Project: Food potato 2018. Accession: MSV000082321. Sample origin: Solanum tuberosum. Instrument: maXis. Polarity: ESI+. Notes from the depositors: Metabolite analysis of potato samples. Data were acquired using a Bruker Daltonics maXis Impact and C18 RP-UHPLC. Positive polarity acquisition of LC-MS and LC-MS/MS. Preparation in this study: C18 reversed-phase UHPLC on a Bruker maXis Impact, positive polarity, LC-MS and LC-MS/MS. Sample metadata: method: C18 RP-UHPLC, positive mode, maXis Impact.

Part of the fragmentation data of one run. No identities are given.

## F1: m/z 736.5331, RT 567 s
mz_values: [736.4265, 736.5343]
intensity_values: [2, 100]

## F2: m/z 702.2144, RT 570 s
mz_values: [147.0646, 149.0438, 167.0565, 207.0310, 223.0635, 224.0657, 225.0422, 266.9984, 281.0521, 285.0099, 286.0106, 297.0826, 299.0618, 300.0598, 301.0586, 341.0174, 355.0707, 356.0701, 357.0688, 359.0281, 360.0308, 361.0258, 371.1010, 372.0993, 429.0878, 430.0890, 431.0913, 445.1209]
intensity_values: [5, 7, 7, 6, 41, 6, 14, 10, 14, 24, 9, 10, 41, 12, 9, 12, 100, 30, 20, 37, 15, 6, 20, 6, 22, 11, 7, 5]

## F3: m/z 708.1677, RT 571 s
mz_values: [223.0609, 287.0080, 299.0617, 301.0661, 356.0747, 357.0671, 358.0688, 359.0606, 373.0998, 708.1680]
intensity_values: [10, 7, 9, 6, 10, 20, 8, 11, 7, 100]

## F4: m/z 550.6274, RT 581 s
mz_values: [296.2576, 550.6270]
intensity_values: [5, 100]

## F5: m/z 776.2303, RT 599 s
mz_values: [73.0482, 149.0450, 167.0567, 223.0637, 224.0642, 225.0453, 281.0514, 285.0114, 286.0075, 297.0842, 299.0607, 300.0616, 301.0568, 341.0184, 355.0694, 356.0702, 357.0670, 359.0284, 360.0313, 361.0247, 371.1013, 372.1041, 373.0867, 415.0341, 429.0940, 430.0918, 431.0897, 445.1204]
intensity_values: [6, 8, 6, 34, 7, 6, 14, 25, 5, 9, 43, 13, 6, 9, 100, 30, 21, 29, 5, 5, 31, 11, 7, 6, 21, 7, 6, 10]

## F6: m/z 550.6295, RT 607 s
mz_values: [298.3463, 548.6119, 550.6293]
intensity_values: [4, 3, 100]

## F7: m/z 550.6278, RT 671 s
mz_values: [298.3479, 550.6301]
intensity_values: [6, 100]

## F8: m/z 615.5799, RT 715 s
mz_values: [237.9798, 615.5792]
intensity_values: [2, 100]
